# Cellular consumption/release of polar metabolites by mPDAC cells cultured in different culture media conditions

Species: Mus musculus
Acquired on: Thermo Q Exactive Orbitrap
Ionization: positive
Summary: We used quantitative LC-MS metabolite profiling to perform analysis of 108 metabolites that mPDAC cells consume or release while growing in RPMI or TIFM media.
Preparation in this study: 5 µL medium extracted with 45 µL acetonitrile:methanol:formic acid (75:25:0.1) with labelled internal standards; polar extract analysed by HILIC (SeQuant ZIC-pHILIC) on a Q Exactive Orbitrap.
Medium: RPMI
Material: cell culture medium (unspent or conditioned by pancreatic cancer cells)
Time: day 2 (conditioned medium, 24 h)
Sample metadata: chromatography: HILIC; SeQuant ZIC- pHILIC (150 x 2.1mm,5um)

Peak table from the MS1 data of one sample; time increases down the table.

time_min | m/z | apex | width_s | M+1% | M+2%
5.42 | 107.049 | 8.3e4 | 17 | - | -
5.42 | 523.458 | 8.0e4 | 35 | - | -
5.42 | 159.599 | 6.7e4 | 17 | - | -
5.42 | 586.853 | 6.6e4 | 16 | - | -
5.42 | 155.118 | 5.6e4 | 50 | - | -
5.42 | 192.272 | 5.5e4 | 42 | - | -
5.42 | 104.427 | 5.5e4 | 22 | - | -
5.42 | 287.220 | 5.1e4 | 26 | - | -
5.42 | 149.338 | 4.9e4 | 19 | - | -
5.42 | 119.329 | 4.9e4 | 7 | - | -
5.42 | 98.002 | 4.9e4 | 11 | - | -
5.42 | 264.963 | 4.7e4 | 19 | - | -
5.42 | 829.381 | 4.7e4 | 6 | - | -
5.44 | 131.050 | 4.6e5 | 14 | 18 | -
5.44 | 210.051 | 3.5e5 | 18 | - | -
5.44 | 144.081 | 2.5e5 | 17 | - | -
5.44 | 134.081 | 1.1e5 | 18 | - | -
5.44 | 158.082 | 1.0e5 | 119 | - | -
5.44 | 174.088 | 8.8e4 | 30 | - | -
5.44 | 79.054 | 8.5e4 | 10 | - | -
5.44 | 662.513 | 7.7e4 | 20 | - | -
5.44 | 216.144 | 7.1e4 | 13 | - | -
5.44 | 114.092 | 6.9e4 | 79 | - | -
5.44 | 167.102 | 6.8e4 | 6 | - | -
5.44 | 168.776 | 6.8e4 | 55 | - | -
5.44 | 638.337 | 6.2e4 | 7 | - | -
5.44 | 668.130 | 6.2e4 | 22 | - | -
5.44 | 681.484 | 6.1e4 | 19 | - | -
5.44 | 159.480 | 6.1e4 | 18 | - | -
5.44 | 469.812 | 5.5e4 | 44 | - | -
5.44 | 146.093 | 5.3e4 | 19 | - | -
5.44 | 227.563 | 5.3e4 | 12 | - | -
5.44 | 210.113 | 5.3e4 | 14 | - | -
5.44 | 152.945 | 5.2e4 | 18 | - | -
5.44 | 205.905 | 5.0e4 | 22 | - | -
5.46 | 190.087 | 5.1e5 | 16 | - | -
5.46 | 404.219 | 5.0e5 | 16 | 30 | -
5.46 | 174.113 | 1.8e5 | 17 | - | -
5.46 | 172.076 | 1.1e5 | 13 | - | -
5.46 | 245.150 | 8.7e4 | 49 | - | -
